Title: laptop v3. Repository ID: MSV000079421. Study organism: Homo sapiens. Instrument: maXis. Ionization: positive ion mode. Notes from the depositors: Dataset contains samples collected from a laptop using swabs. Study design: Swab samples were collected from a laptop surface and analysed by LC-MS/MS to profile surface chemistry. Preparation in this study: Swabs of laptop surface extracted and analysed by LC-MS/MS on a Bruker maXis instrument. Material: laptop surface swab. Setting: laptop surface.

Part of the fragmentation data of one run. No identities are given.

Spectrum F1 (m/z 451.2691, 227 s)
over 30%	451.2655
10 to 30%	449.2489 449.2162 435.2753 433.2508 411.1902 375.1747 335.1414 249.1464 179.0699

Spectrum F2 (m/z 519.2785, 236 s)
over 30%	519.2817 297.1192
10 to 30%	517.2421 293.1369 249.1128 191.0938 181.0855 159.1134 137.0587 105.0688

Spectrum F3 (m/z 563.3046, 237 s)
over 30%	563.3038
10 to 30%	561.2757 335.1811 321.1706 267.1568 133.0644
up to 10%	549.3289 380.1763 335.2433 278.0972

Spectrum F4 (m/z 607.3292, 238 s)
over 30%	607.3292 335.1848
10 to 30%	605.3161 293.1710 271.1581 269.1373 265.1331 221.1128 164.0745 159.1157

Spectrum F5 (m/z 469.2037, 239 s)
over 30%	469.2025 467.2650 251.1216 209.1234
10 to 30%	425.2105 234.1132 223.1363 193.0934 176.1098 105.0694

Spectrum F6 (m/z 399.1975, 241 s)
over 30%	399.1978
10 to 30%	263.0668 237.0434 230.1112 207.1523 165.0868 156.0977 145.1069 141.0715 105.0719

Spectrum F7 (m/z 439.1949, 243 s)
over 30%	437.2868
10 to 30%	439.1903 436.2409 348.2303 309.1714 304.0839 245.1203 233.0770 214.1045 191.1623

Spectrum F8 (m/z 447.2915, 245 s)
over 30%	447.2908
10 to 30%	445.2177 431.2469 391.2072 335.1878 249.1483 221.1100 191.1044 165.0745 161.0951

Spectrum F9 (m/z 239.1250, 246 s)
over 30%	105.0342
10 to 30%	163.0766 105.0682 91.0511
up to 10%	209.0915 187.0603 186.0662 175.1134 107.0488 91.0113

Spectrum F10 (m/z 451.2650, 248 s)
over 30%	451.2638 335.1862
10 to 30%	449.2511 433.2559 377.1879
up to 10%	434.2561 336.1835 251.1273 201.1205 161.0985

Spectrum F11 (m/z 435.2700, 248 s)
over 30%	435.2686
10 to 30%	335.1820
up to 10%	433.2205 417.2646 336.1896 317.1681 251.1244 247.1345 181.0487 133.0972

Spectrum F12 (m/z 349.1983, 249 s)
over 30%	349.1975
10 to 30%	107.0841
up to 10%	334.2078 271.1376 251.1286 149.0972 137.0919 131.0868 130.0638 98.0674

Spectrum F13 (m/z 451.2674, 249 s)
over 30%	451.2629 335.1841
10 to 30%	449.2467 433.2589 377.2015 336.1854 309.1628 251.1240 165.0883 163.0740

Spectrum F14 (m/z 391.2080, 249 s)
over 30%	391.2094
10 to 30%	389.1931 373.1924 149.0608 147.1200 139.9142 133.1061 106.0843 95.0524 88.0255

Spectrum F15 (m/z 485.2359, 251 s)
over 30%	261.1088 249.1373 235.1327 197.0105
10 to 30%	485.2354 483.2222 325.1298 230.0812 111.0799 97.0638

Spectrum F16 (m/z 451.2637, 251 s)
over 30%	451.2688 449.2477 251.1261
10 to 30%	433.2570 335.1774 309.1644 293.1331 233.1201 209.0790 107.0882

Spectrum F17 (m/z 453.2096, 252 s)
over 30%	451.2664 433.2557
10 to 30%	453.2093 335.1803 293.1379 251.1258 235.1320 209.0810 161.0938 133.0695

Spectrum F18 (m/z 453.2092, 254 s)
over 30%	453.2099 451.2655
10 to 30%	433.2590 371.2148 163.0747
up to 10%	435.2794 309.1592 209.0777 161.1187 105.0365

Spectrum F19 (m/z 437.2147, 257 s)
over 30%	437.2117 435.2680 435.2376
10 to 30%	434.2602 393.2206 377.2288 265.1069 208.0976 199.0641
up to 10%	406.9145

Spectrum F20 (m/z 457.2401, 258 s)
over 30%	457.2401 107.0852
10 to 30%	455.2320 285.0913 261.1012 196.1321 166.1272 153.1281 121.0709 111.0400

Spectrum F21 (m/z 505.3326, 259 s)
over 30%	505.3327
10 to 30%	503.2819 267.1555 251.1293 249.1474
up to 10%	487.2699 333.1573 262.1127 261.1130 235.0958

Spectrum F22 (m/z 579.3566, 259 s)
over 30%	579.3513 577.3326
10 to 30%	577.2805 521.2959 519.2964 463.2586 461.2498 283.1530 267.1551 107.0840

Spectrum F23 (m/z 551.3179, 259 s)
over 30%	551.3127 549.3093 548.2964 533.3121 531.2935 249.1032 184.0713 123.0461
10 to 30%	163.0740 161.0961

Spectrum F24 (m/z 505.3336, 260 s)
over 30%	505.3323
10 to 30%	503.2885 503.2570 391.2077 293.1395 267.1572 261.1080 251.1269 147.1173 125.0961

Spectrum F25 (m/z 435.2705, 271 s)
over 30%	435.2717
10 to 30%	433.2523
up to 10%	417.2651 389.2254 317.1720 316.2024 285.1382 187.1094 129.0689 105.0687

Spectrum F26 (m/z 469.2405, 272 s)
over 30%	469.2390 225.1066 46.9267
10 to 30%	467.2379 324.1516 175.1079 171.1038 167.0684 125.0965 107.0852

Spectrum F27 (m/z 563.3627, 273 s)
over 30%	563.3679 561.3370
10 to 30%	547.3563 335.2013 153.0961 145.1026
up to 10%	391.2363 359.2157 123.0839 101.0556

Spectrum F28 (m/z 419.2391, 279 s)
over 30%	419.2401
10 to 30%	211.0939
up to 10%	417.2691 417.2205 251.1374 227.1325 215.1492 179.0858 128.9869 97.0989

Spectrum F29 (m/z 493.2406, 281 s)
over 30%	493.2387 305.1361 249.1103
10 to 30%	491.2885 267.1205 250.1072 165.1273 153.0925 135.0801 129.0728

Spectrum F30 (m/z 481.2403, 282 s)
over 30%	481.2383
10 to 30%	479.3310 479.3019 479.2593 462.2432 171.0821 161.0571 123.0832 121.0681 119.0863

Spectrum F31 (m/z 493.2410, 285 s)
over 30%	493.2405
up to 10%	491.2823 475.2754 277.1750 249.1112 205.1208 205.0369 175.1069 173.0922 159.1134

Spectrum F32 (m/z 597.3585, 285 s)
over 30%	597.3599 595.3429 379.2060
10 to 30%	594.3285 439.2296 353.2313 185.0992 161.0987 153.0543 133.1026

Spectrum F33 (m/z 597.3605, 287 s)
over 30%	597.3592
10 to 30%	595.3466 577.3356 380.2094 111.0819
up to 10%	423.2074 353.2267 209.0827 193.0874 181.0577

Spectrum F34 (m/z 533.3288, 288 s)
over 30%	531.3003 419.2413 291.1567 249.1528 245.1368 206.0545 184.0724 173.0974 157.0847 109.1017

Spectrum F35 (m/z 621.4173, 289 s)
over 30%	621.4150 619.3801
10 to 30%	335.1784
up to 10%	603.3690 381.2215 337.1933 321.1709 209.0885 201.0950 171.1098

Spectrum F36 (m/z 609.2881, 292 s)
over 30%	609.2895 607.3701 607.3120
10 to 30%	607.3209 423.1936 421.1817 367.2116 227.1298 211.0925 209.0779

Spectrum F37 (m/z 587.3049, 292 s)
over 30%	585.2905 584.3163
10 to 30%	585.3680 399.2046 383.2021 335.2185 213.1107 159.1127 157.0838 125.0974

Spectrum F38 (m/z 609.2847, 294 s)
over 30%	609.2899 607.3484 606.3684 593.3597 421.1863 267.1595 191.1076
10 to 30%	591.2913 351.1343 207.1023

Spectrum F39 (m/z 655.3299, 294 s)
over 30%	655.3288 653.3481
10 to 30%	651.4263 593.3260 467.2227 455.2168 437.2119 261.1107 211.0913 95.0853

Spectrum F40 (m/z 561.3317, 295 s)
over 30%	561.3391 559.3666 559.3247
10 to 30%	447.2699 249.1443 227.1237 221.1091 213.1130 171.0986 165.0907

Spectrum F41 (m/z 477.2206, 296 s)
over 30%	477.2201 405.1996
10 to 30%	475.2636 406.2005 333.1821 319.1939 317.1766 224.1650 189.0879 105.0685

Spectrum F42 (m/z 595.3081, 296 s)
over 30%	595.3134 593.3274 209.0763
10 to 30%	409.2152 408.2119 407.2035 392.1936 379.2062 353.2298 210.0809

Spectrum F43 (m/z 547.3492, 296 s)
over 30%	547.3528 545.3409
10 to 30%	545.2628 387.2431 279.1542 245.1379 227.1271 217.1426 171.1024 97.0999

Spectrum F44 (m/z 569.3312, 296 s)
over 30%	569.3268 567.3388 409.2192 212.1333 147.1159
10 to 30%	285.1339 211.1208 179.1031 125.0963 107.0865

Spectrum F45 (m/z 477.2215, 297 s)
over 30%	477.2193 475.2962 475.2695 405.1943 105.0700
10 to 30%	406.2023 333.1730 191.1044 168.0963 125.1027

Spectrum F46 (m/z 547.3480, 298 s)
over 30%	545.3413 429.2650 279.1588 261.1132 253.1709 249.1470 227.1238 191.1064 153.0901 107.0836

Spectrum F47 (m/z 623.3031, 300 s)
over 30%	623.3026 435.1968
10 to 30%	621.3883 437.2172 211.0957 209.0788 171.1016 125.0972
up to 10%	621.3102 227.1275

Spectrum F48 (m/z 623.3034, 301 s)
over 30%	623.3018
10 to 30%	621.3945 621.3210 437.2177 435.1975 209.0799
up to 10%	379.1965 249.1122 227.1284 211.0958

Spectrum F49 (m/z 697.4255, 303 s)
over 30%	697.4239 695.3647 389.1937 367.2076
10 to 30%	694.4551 383.1703 381.2334 368.2087 295.1505 143.0899

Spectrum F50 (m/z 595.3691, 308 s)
over 30%	595.3655
up to 10%	593.3253 592.3445 551.3763 425.3120 409.2696 409.2156 205.0513 191.1028 99.0405

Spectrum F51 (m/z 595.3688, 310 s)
over 30%	595.3677 353.1919
10 to 30%	593.3181 491.2410 409.2227 245.1368 227.1228 209.1155 151.1149 125.0947

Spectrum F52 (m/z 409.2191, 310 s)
over 30%	409.2195
10 to 30%	389.2460 275.1712 205.0830 191.1867 149.1027 147.1173 121.1047 110.0655 108.0863

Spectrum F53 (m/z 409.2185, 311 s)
over 30%	409.2163 173.1324
10 to 30%	227.0564 212.2141 209.0726 189.1400 171.0117 145.1030 117.0708 110.0614

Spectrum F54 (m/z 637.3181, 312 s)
over 30%	637.3203 635.3547 449.2143
10 to 30%	635.3636 439.2696 398.2208 397.2231 333.2062 211.0960 199.1492

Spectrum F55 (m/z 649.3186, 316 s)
over 30%	649.3174 647.3512 475.2314 153.0870
10 to 30%	647.4041 461.2232 423.1920 337.2364 249.1113 197.0801

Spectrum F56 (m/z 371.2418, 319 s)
over 30%	149.0579 105.0329
10 to 30%	335.2403 235.2035 218.1161 200.0979 180.1170 145.1031 91.0529 52.0076

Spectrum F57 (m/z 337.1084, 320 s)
over 30%	337.1038
10 to 30%	289.2258 201.1289 182.9975 159.0832 105.0345 84.0507 49.9757
up to 10%	148.9830 120.9889

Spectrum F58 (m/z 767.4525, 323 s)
over 30%	767.4501
10 to 30%	765.4454 579.3475 449.2994 437.2122 415.2281 411.2362 353.2248 211.0941 191.1059

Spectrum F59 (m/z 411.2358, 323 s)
over 30%	411.2374
10 to 30%	394.2587 359.2028 335.1157 293.2065 245.1762 159.1419 149.0632 141.0639
up to 10%	230.1322

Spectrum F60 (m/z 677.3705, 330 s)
over 30%	677.3781
10 to 30%	675.4050 675.3668 674.3805 660.4659 519.3361 515.3183 365.1974 335.2177 147.1087

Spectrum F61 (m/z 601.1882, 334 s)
over 30%	601.1851 599.3627 598.3748 583.3651 447.2298 337.1071 333.2072 332.1853 176.1044 109.0976

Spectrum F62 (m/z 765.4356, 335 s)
over 30%	765.4398 763.4286
10 to 30%	763.4501 762.4112 609.3245 577.3230 459.2286 437.2097 351.2101 163.1087

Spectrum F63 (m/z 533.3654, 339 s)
over 30%	533.3671
10 to 30%	531.3649
up to 10%	531.2986 514.3151 372.2425 292.2083 290.2026 205.0812 175.0532 125.0945

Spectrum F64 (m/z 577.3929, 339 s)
over 30%	577.3890 575.3474 293.2120
10 to 30%	575.3104 335.1886 333.1738 307.0984 294.2132 291.1939 125.0972

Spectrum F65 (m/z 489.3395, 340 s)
over 30%	489.3405
up to 10%	487.3149 486.3078 470.2592 317.7958 287.1264 205.1195 159.1235 147.1200 122.1071

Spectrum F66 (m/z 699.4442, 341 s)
over 30%	699.4442
up to 10%	697.4289 681.4244 512.3459 511.3434 487.2526 433.2560 349.2507 318.2384 227.1288

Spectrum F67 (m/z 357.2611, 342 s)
over 30%	357.2632
10 to 30%	228.1307 195.1114 147.1176
up to 10%	218.1035 167.0718 166.1273 139.0312 131.0868 89.9124

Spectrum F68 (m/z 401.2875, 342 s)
over 30%	401.2882 283.2628
10 to 30%	296.2957 292.1554 285.2661 284.2684 281.1266 179.1046 161.8264 155.1006

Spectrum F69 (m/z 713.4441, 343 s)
over 30%	713.4427 711.4083 373.2066 367.1405 366.1366 365.1389 171.1055
10 to 30%	375.2237 368.1464 241.1575

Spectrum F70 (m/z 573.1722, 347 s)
over 30%	573.1719
up to 10%	571.3320 451.1330 381.0912 307.2257 291.1939 247.1636 234.0809 233.0807 107.0858

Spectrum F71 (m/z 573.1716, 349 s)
over 30%	573.1694
10 to 30%	571.3494 515.3249 385.2305 381.0892 293.2104 291.1895 273.1711 175.1477 171.1046

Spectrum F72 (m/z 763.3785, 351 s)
over 30%	421.2334
10 to 30%	422.2358 321.1432 146.9819
up to 10%	423.2383 365.1359 322.1470 221.0552 203.0446

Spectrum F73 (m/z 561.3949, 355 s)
over 30%	561.3953
up to 10%	559.3668 559.3297 357.2514 277.1460 174.0836 149.1019 137.1057 135.0790 106.0378

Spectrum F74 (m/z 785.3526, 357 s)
over 30%	443.2039
10 to 30%	783.4424 487.2326 445.2575 445.2073 444.2090 373.2018 365.1301 205.1350 107.0870

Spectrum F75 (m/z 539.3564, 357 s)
over 30%	539.3560 537.3447
10 to 30%	261.1136 223.1063 191.1081 155.0819 143.0884 133.9618 109.0996 109.0673

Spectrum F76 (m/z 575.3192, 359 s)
over 30%	575.3175 573.3611 261.1101
10 to 30%	459.2528 335.1313 331.1880 267.1485 209.0769 155.0838 125.0972

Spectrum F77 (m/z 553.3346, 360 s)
over 30%	553.3380 551.3586 365.2317 291.1926 211.0922 165.0936
10 to 30%	409.2142 227.1265 203.1418 125.0983

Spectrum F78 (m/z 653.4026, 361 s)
over 30%	653.4000 184.0734
10 to 30%	651.4084 465.2972
up to 10%	651.5577 650.4574 635.3983 449.3151 353.1956 125.0003

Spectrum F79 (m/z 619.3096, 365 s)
over 30%	619.3088
10 to 30%	499.3613 319.2260
up to 10%	617.4026 539.3579 500.3639 320.2267 315.1811 177.1616 105.0686

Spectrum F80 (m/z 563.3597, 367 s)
over 30%	563.3572
10 to 30%	561.3407
up to 10%	547.3522 377.2273 319.2209 277.1770 267.1555 265.1441 263.2357 229.1366

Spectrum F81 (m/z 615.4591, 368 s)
over 30%	320.2279 319.2242
up to 10%	613.3939 613.3527 402.2273 321.2251 320.1191 318.2097 317.2085 285.1417

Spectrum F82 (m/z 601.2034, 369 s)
over 30%	601.2029 381.0943 233.0787
10 to 30%	479.1645 319.2215
up to 10%	599.3770 599.3492 480.1679 382.0949 261.1063

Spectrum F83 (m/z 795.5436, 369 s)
over 30%	795.5430
up to 10%	793.5233 793.4616 792.5375 792.4326 419.2494 303.1622 279.1204 171.1000 95.0853

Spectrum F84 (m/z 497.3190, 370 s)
over 30%	497.3188
up to 10%	495.3262 323.1388 319.2267 235.1426 193.0833 173.0932 171.1039 95.0872 80.0254

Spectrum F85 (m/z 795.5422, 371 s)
over 30%	795.5410
up to 10%	793.4740 792.4835 663.4041 503.2967 282.1537 243.1331 227.1231 184.0765 135.0776

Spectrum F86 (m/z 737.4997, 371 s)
over 30%	737.4969
10 to 30%	735.4877 735.4366 187.1144
up to 10%	734.4243 733.4686 717.4671 445.2839 301.1692 137.0962

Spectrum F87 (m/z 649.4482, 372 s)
over 30%	649.4480
up to 10%	647.4056 646.4311 646.3908 629.3301 515.3419 355.2819 249.1400 225.1367 119.0839

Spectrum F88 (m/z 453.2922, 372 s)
over 30%	453.2916
up to 10%	451.3035 450.7747 450.2863 437.3041 405.3008 371.3372 293.1858 208.1445 177.1146

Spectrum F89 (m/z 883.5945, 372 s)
over 30%	883.5940
up to 10%	881.6412 881.5618 881.4998 880.5198 796.5219 589.3455 561.3668 235.1162 125.0937

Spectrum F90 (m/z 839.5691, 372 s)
over 30%	839.5685
up to 10%	837.5169 837.4990 511.3404 418.2726 371.2682 184.0694 139.0707 133.1001 111.0786

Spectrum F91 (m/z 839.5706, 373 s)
over 30%	839.5703
up to 10%	837.5420 836.5225 826.5225 574.6078 501.3079 487.2830 227.1293 184.0711 123.0758

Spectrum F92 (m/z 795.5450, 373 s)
over 30%	795.5438
up to 10%	793.4872 792.5372 435.2366 391.2085 352.1859 303.1227 175.8038 167.0640 149.0979

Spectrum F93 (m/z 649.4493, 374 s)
over 30%	649.4462
10 to 30%	647.4111
up to 10%	646.4127 433.2596 379.2076 377.2208 307.1905 233.1254 123.0802 65.0305

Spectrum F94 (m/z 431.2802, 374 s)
over 30%	431.2813
10 to 30%	429.3206
up to 10%	412.3696 411.3617 363.2440 345.2456 281.1597 227.1464 181.1220 161.1331

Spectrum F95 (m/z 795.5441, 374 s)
over 30%	795.5443
up to 10%	793.5073 793.4572 791.5566 791.4761 451.3268 438.2665 177.0864 135.0820 109.0665

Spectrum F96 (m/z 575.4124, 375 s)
over 30%	575.4108
up to 10%	573.3974 573.3508 572.3922 518.3767 517.3616 321.2576 283.1503 175.1152 107.0839

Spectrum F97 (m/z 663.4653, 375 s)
over 30%	663.4634
up to 10%	661.4104 477.2735 433.1957 365.1365 363.2827 262.1596 247.2385 227.1287 184.0715

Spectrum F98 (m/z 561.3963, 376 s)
over 30%	561.3951
up to 10%	559.3307 547.3915 403.2345 375.2368 321.2350 261.1062 183.1004 163.1138 136.0759

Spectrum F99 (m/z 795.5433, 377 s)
over 30%	795.5435
up to 10%	793.4783 792.5146 791.4723 707.4981 293.2129 291.1948 215.1004 175.1135 163.1135

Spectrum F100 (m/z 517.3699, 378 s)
over 30%	517.3687
10 to 30%	515.3669
up to 10%	514.3448 408.1948 389.0476 279.2054 261.1489 227.1261 221.1590 195.1193
